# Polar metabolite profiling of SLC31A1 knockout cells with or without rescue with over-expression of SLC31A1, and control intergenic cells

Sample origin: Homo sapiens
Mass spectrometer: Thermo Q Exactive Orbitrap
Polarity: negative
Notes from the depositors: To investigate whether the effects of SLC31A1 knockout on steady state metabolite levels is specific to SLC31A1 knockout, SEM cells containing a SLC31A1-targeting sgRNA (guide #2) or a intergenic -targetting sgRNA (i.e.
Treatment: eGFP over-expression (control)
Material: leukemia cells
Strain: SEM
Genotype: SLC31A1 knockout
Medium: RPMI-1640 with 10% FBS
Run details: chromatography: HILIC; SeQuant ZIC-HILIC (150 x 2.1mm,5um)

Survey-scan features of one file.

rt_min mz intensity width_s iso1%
11.25 278.056 3.5e5 10 -
11.25 135.039 3.5e5 10 -
11.27 423.053 2.4e6 17 -
11.27 459.001 7.8e5 15 -
11.27 422.057 5.8e5 13 -
11.27 423.047 2.2e6 16 -
11.27 137.034 1.9e6 21 -
11.27 437.019 1.8e6 14 -
11.27 310.988 1.8e6 31 -
11.27 135.035 1.2e6 18 -
11.27 289.115 9.3e5 10 -
11.27 304.946 8.8e5 35 -
11.27 136.892 7.0e5 24 -
11.27 503.055 4.5e5 10 -
11.27 86.025 4.4e5 18 -
11.27 178.036 3.6e5 10 -
11.27 113.025 3.0e5 8 -
11.30 135.037 6.2e5 13 -
11.30 394.043 5.3e5 8 -
11.30 249.042 4.8e5 13 -
11.30 189.052 3.6e5 10 -
11.30 392.027 3.5e5 8 -
11.33 172.955 2.0e6 32 -
11.33 362.051 1.0e6 10 -
11.33 309.992 4.6e5 27 -
11.33 266.052 4.1e5 13 -
11.33 282.009 3.7e5 11 -
11.35 232.939 4.3e5 14 -
11.35 277.929 8.6e5 16 24
11.35 204.944 5.7e5 16 -
11.35 742.069 5.2e5 11 -
11.35 135.986 3.1e5 19 -
11.37 257.982 1.4e6 3 -
11.37 319.044 1.3e6 17 -
11.37 602.988 8.3e5 3 -
11.37 319.012 6.5e5 5 -
11.37 572.977 5.2e5 3 -
11.37 363.037 5.1e5 3 -
11.37 381.048 4.6e5 3 -
11.37 291.017 3.1e5 13 -
11.38 228.996 1.4e6 26 -
11.38 288.918 5.2e5 48 -
11.38 104.035 4.5e5 27 -
11.38 102.056 3.9e5 29 -
11.38 364.033 3.5e5 8 -
11.40 289.937 3.9e5 20 -
11.41 75.009 3.7e6 29 -
11.41 158.009 1.2e6 11 -
11.41 170.939 7.6e5 16 -
11.41 135.025 7.3e5 11 -
11.41 144.923 7.2e5 27 -
11.41 391.044 7.0e5 8 -
11.41 88.040 6.8e5 13 -
11.41 373.062 4.6e5 8 -
11.41 363.057 4.3e5 11 -
11.41 249.025 3.6e5 5 -
11.41 259.022 3.0e5 13 -
11.43 274.961 3.9e6 10 12
11.43 244.939 2.2e6 16 12
11.43 114.020 7.2e5 14 -
11.43 274.935 5.3e5 13 -
11.43 405.040 5.1e5 10 -
11.46 321.027 3.8e6 3 10
11.46 351.038 3.4e6 30 15
11.46 319.011 2.4e6 4 -
11.46 602.988 2.3e6 3 32
11.46 260.993 1.9e6 3 10
11.46 503.056 1.8e6 5 -
11.46 363.038 1.7e6 5 -
11.46 348.026 1.6e6 5 -
11.46 285.073 1.5e6 11 12
11.46 276.987 1.4e6 3 -
11.46 381.048 1.4e6 5 -
11.46 138.986 1.3e6 6 -
11.46 572.977 1.3e6 3 17
11.46 350.042 9.6e5 24 -
11.46 320.031 8.9e5 16 -
11.46 291.017 7.9e5 3 -
11.46 245.971 7.6e5 6 -
11.46 154.012 7.0e5 10 -
11.46 197.018 6.6e5 11 -
11.46 364.006 6.2e5 4 -
11.46 380.052 5.5e5 2 -
11.46 98.743 5.4e5 5 -
11.46 492.942 4.8e5 4 -
11.46 247.026 4.7e5 2 -
11.46 571.009 4.7e5 3 -
11.46 277.037 4.3e5 4 -
11.46 113.036 3.9e5 19 -
11.46 492.897 3.7e5 3 -
11.46 135.895 3.5e5 5 -
11.46 196.895 3.4e5 34 -
11.46 625.947 3.0e5 2 -
11.49 479.949 8.9e5 29 -
11.49 197.978 6.2e5 21 -
11.49 231.955 3.1e5 4 -
11.51 241.012 2.0e6 10 7
11.51 388.966 1.0e6 25 -
11.51 387.970 3.2e5 16 -
11.51 116.929 3.9e6 34 -
11.51 335.043 7.0e5 22 -
11.51 184.986 6.1e5 11 -
11.51 299.908 4.4e5 27 -
11.51 229.976 4.0e5 11 -
11.51 353.054 4.0e5 16 -
11.51 217.959 3.2e5 18 -
11.51 341.073 3.0e5 10 -
11.54 191.020 2.5e6 11 5
11.54 95.980 1.8e6 37 -
11.54 157.025 1.1e6 27 -
11.54 402.011 1.1e6 10 -
11.54 267.036 5.1e5 13 -
11.57 361.874 2.2e6 14 17
11.57 307.941 2.0e6 38 -
11.57 239.004 8.9e5 54 -
11.59 200.950 7.0e5 19 -
11.59 422.039 5.2e5 14 -
11.59 368.977 3.9e5 8 -
11.59 452.037 3.2e5 10 -
11.61 257.982 3.0e6 3 12
11.61 602.988 1.7e6 3 24
11.61 349.022 1.3e6 3 12
11.61 503.056 1.3e6 4 -
11.61 453.034 1.2e6 13 18
11.61 304.996 1.1e6 10 10
11.61 259.985 1.0e6 3 -
11.61 381.049 6.0e5 3 -
11.61 572.977 5.5e5 5 -
11.61 363.002 5.1e5 4 -
11.61 319.011 4.9e5 6 -
11.61 363.038 4.5e5 4 -
11.61 394.931 3.8e5 5 -
11.61 348.026 3.8e5 6 -
11.61 625.950 3.3e5 3 -
11.62 246.990 3.7e6 8 7
11.62 76.970 2.7e6 53 -
11.62 263.022 1.9e6 11 9
11.62 362.993 1.5e6 373 -
11.62 96.977 1.2e6 61 -
11.62 245.994 8.8e5 8 -
11.62 156.923 7.5e5 10 -
11.62 391.933 7.2e5 11 -
11.62 291.017 6.7e5 10 -
11.62 72.993 5.9e5 16 -
11.62 234.955 5.6e5 14 -
11.62 206.031 5.1e5 14 -
11.62 308.938 4.1e5 9 -
11.62 169.008 4.0e5 157 -
11.62 316.981 3.9e5 23 -
11.62 174.934 3.5e5 11 -
11.62 258.921 3.1e5 23 -
11.62 280.961 3.0e5 8 -
11.64 303.917 6.8e5 6 -
11.65 300.950 1.8e6 12 -
11.65 262.025 4.4e5 10 -
11.65 358.938 4.1e5 7 -
11.67 178.982 1.5e6 14 -
11.67 222.972 9.8e5 13 -
11.67 221.030 7.2e5 10 -
11.67 172.918 5.4e5 29 -
11.67 261.966 5.1e5 13 -
11.67 294.831 4.4e5 22 -
11.67 153.990 4.4e5 19 -
11.67 308.945 4.3e5 14 -
11.67 168.984 4.1e5 51 -
11.67 221.976 3.2e5 8 -
11.70 245.030 1.1e6 12 10
11.70 197.995 5.4e5 10 -
11.70 299.953 5.0e5 11 -
11.70 177.986 4.2e5 13 -
11.70 295.918 3.9e5 29 -
11.73 161.009 2.0e6 11 -
11.73 195.906 1.4e6 21 -
11.73 145.014 9.5e5 16 -
11.73 197.978 5.6e5 35 -
11.73 496.886 5.0e5 5 16
11.73 418.977 3.7e5 10 -
11.73 136.040 3.3e5 127 -
11.73 216.854 3.3e5 21 -
11.73 230.031 3.0e5 7 -
11.76 458.903 1.6e6 22 21
11.76 273.883 8.9e5 8 -
11.76 157.014 7.5e5 6 -
11.76 265.057 6.8e5 10 13
11.76 350.861 6.1e5 8 22
11.76 340.999 5.7e5 8 -
11.76 192.911 5.3e5 19 -
11.76 189.004 5.2e5 18 -
11.76 274.881 4.5e5 8 -
11.76 153.990 4.1e5 13 -
11.76 295.885 3.9e5 8 -
11.76 196.903 3.8e5 13 -
11.76 235.046 3.7e5 9 -
11.76 200.986 3.2e5 40 -
11.78 87.009 2.6e6 6 -
11.78 309.047 4.4e5 14 23
11.78 178.992 3.7e5 218 -
11.78 289.029 3.6e5 42 -
11.81 201.004 3.4e6 19 8
11.81 251.987 3.2e6 8 -
11.81 390.982 1.7e6 7 17
11.81 329.964 1.5e6 7 -
11.81 168.981 9.4e5 11 -
11.81 408.938 8.7e5 6 21
11.81 331.960 8.6e5 6 17
11.81 190.982 5.8e5 10 -
11.81 332.957 4.4e5 5 -
11.81 113.024 4.4e5 13 -
11.81 253.982 4.3e5 8 -
11.81 170.009 4.2e5 11 -
11.83 359.975 1.7e6 11 -
11.83 312.008 1.6e6 11 -
11.83 232.010 5.4e5 20 -
11.83 438.949 5.2e5 11 26
11.83 363.938 5.1e5 8 -
11.84 219.015 2.8e6 11 10
11.84 186.934 1.6e6 11 -
11.84 99.009 1.2e6 8 -
11.84 229.959 4.8e5 19 -
11.84 393.948 4.7e5 4 -
11.84 232.925 4.0e5 8 -
11.84 389.986 4.0e5 10 -
11.84 174.988 3.3e5 13 -
11.86 351.038 4.0e6 3 12
11.86 422.027 3.6e6 3 -
11.86 334.010 3.5e6 3 -
11.86 503.056 3.0e6 4 -
11.86 76.970 3.0e6 39 -
11.86 291.017 2.9e6 3 -
11.86 392.017 2.7e6 4 -
11.86 350.975 2.6e6 3 14
11.86 394.032 2.5e6 6 -
11.86 379.033 2.5e6 3 -
11.86 260.993 2.5e6 3 16
11.86 319.011 2.4e6 3 -
11.86 293.032 2.4e6 4 8
11.86 363.002 2.4e6 3 -
11.86 276.988 2.3e6 3 -
11.86 323.043 2.3e6 3 7
11.86 263.022 2.0e6 3 -
11.86 505.989 1.8e6 3 15
11.86 381.049 1.7e6 3 -
11.86 275.022 1.5e6 3 -
11.86 527.958 1.5e6 3 27
11.86 348.026 1.3e6 4 -
11.86 333.028 1.2e6 3 -
11.86 353.054 1.2e6 3 -
11.86 350.042 1.2e6 3 -
11.86 263.475 1.2e6 3 -
11.86 304.000 1.1e6 4 -
11.86 157.014 1.1e6 8 -
11.86 416.947 1.0e6 4 -
11.86 407.028 1.0e6 4 -
11.86 544.982 1.0e6 3 -
11.86 320.031 9.2e5 3 -
11.86 305.032 9.0e5 3 -
11.86 377.017 8.7e5 4 -
11.86 98.743 8.4e5 6 -
11.86 574.992 7.8e5 3 11
11.86 322.046 7.6e5 3 -
11.86 277.037 7.3e5 5 -
11.86 496.888 7.0e5 4 -
11.86 398.956 6.7e5 3 -
11.86 154.996 6.6e5 43 -
11.86 295.885 6.5e5 3 -
11.86 166.054 6.3e5 43 -
11.86 426.023 6.1e5 4 -
11.86 362.005 6.1e5 5 -
11.86 85.030 6.1e5 16 -
11.86 161.026 6.0e5 16 -
11.86 318.015 5.8e5 4 -
11.86 197.979 5.5e5 21 -
11.86 140.981 5.4e5 8 -
11.86 292.036 5.4e5 6 -
11.86 228.996 5.3e5 3 -
11.86 365.995 5.2e5 3 -
11.86 276.930 5.1e5 3 -
11.86 154.004 5.1e5 6 -
11.86 245.972 5.1e5 4 -
11.86 378.037 4.9e5 4 -
11.86 394.757 4.8e5 6 -
11.86 427.940 4.8e5 5 -
11.86 428.932 4.6e5 13 -
11.86 262.025 4.5e5 3 -
11.86 297.883 4.2e5 5 -
11.86 174.041 4.2e5 8 -
11.86 156.996 4.1e5 13 -
11.86 380.052 3.8e5 5 -
11.86 185.969 3.5e5 6 -
11.86 276.017 3.1e5 6 -
11.86 151.981 3.0e5 6 -
11.88 425.039 2.0e6 8 12
11.88 424.042 5.8e5 8 -
11.89 100.988 3.1e6 11 -
11.89 283.994 1.2e6 16 -
11.89 284.990 9.6e5 17 -
11.89 175.005 8.9e5 14 -
11.89 284.998 7.5e5 11 -
11.89 303.916 6.6e5 8 20
11.89 381.029 5.3e5 8 -
11.89 370.993 4.1e5 5 -
11.89 143.016 4.1e5 16 -
11.89 351.019 3.6e5 8 -
11.89 340.982 3.2e5 11 -
11.92 198.934 2.2e6 11 -
11.92 396.047 1.9e6 8 -
11.92 241.916 6.7e5 12 -
11.92 220.993 6.1e5 17 -
11.92 193.035 6.0e5 11 -
11.92 427.054 5.1e5 8 -
11.92 166.975 3.7e5 13 -
11.92 170.994 3.6e5 10 -
11.92 411.040 3.5e5 7 -
11.94 280.961 8.3e5 11 -
11.94 283.996 1.1e6 12 -
11.94 333.927 7.8e5 11 16
11.94 158.009 6.3e5 11 -
11.94 452.083 5.3e5 11 21
11.94 228.945 3.9e5 5 -
11.96 611.146 3.8e6 12 21
11.96 245.994 8.7e5 10 -
11.96 588.076 7.8e5 13 29
11.96 358.939 3.9e5 11 -
11.97 246.990 3.2e6 10 9
11.97 243.895 2.2e6 16 -
11.97 305.069 1.1e6 11 25
11.97 617.153 8.7e5 10 -
11.97 367.065 7.7e5 13 14
11.97 203.000 6.1e5 11 -
11.97 290.997 5.8e5 11 -
11.97 215.001 5.4e5 10 -
11.97 204.020 5.1e5 13 -
11.97 614.149 4.2e5 13 39
11.97 245.011 3.4e5 10 -
11.99 232.015 1.1e6 10 -
11.99 292.961 5.6e5 8 -
12.00 205.016 1.7e6 16 -
12.00 310.971 1.1e6 10 -
12.00 300.914 1.1e6 9 -
12.00 388.949 9.3e5 8 -
12.00 226.932 8.6e5 8 -
12.00 202.941 5.1e5 8 -
12.00 173.926 4.0e5 14 -
12.00 380.975 3.9e5 11 -
12.00 89.010 3.6e5 6 -
12.00 377.895 3.2e5 8 -
12.02 132.995 3.9e6 8 -
12.02 204.980 3.3e6 10 -
12.02 89.991 3.2e6 14 -
12.02 304.996 2.9e6 8 -
12.02 257.982 2.8e6 3 18
12.02 510.957 2.4e6 3 18
12.02 263.022 2.0e6 4 8
12.02 335.007 1.9e6 3 -
12.02 321.027 1.7e6 3 -
12.02 90.992 1.6e6 13 -
12.02 394.032 1.5e6 3 -
12.02 423.023 1.3e6 4 16
12.02 364.021 1.2e6 3 -
12.02 588.935 1.1e6 9 30
12.02 200.965 1.0e6 14 -
12.02 128.968 9.8e5 11 -
12.02 131.999 9.5e5 11 -
12.02 114.984 7.9e5 11 -
12.02 203.983 7.4e5 10 -
12.02 261.006 6.4e5 11 -
12.02 509.961 6.0e5 3 -
12.02 503.056 5.3e5 4 -
12.02 291.017 5.0e5 5 -
12.02 334.010 4.4e5 3 -
12.02 276.988 4.4e5 71 -
12.02 262.025 4.3e5 3 -
12.02 88.965 4.2e5 10 -
12.02 244.895 3.7e5 4 -
12.02 289.001 3.6e5 9 -
12.02 149.954 3.4e5 11 -
12.02 200.953 3.2e5 8 -
12.04 299.917 1.1e6 10 34
12.04 332.007 4.9e5 8 -
12.04 334.023 3.3e5 11 -
12.05 282.957 4.1e6 10 6
12.05 376.895 1.8e6 11 -
12.05 155.916 1.7e6 14 -
12.05 110.970 1.5e6 13 -
12.05 221.939 1.4e6 8 -
12.05 264.947 1.3e6 9 -
12.05 88.991 1.2e6 10 -
12.05 192.962 9.4e5 13 -
12.05 99.926 8.5e5 14 -
12.05 320.991 6.0e5 10 -
12.05 212.969 4.3e5 11 -
12.05 230.995 4.0e5 8 -
12.05 197.996 3.7e5 6 -
12.05 232.925 3.4e5 3 -
12.05 378.891 3.3e5 6 -
12.05 236.969 3.2e5 7 -
12.07 594.927 1.9e6 8 23
12.07 281.961 1.1e6 10 -
12.07 398.968 6.5e5 14 15
12.07 261.073 4.3e5 13 -
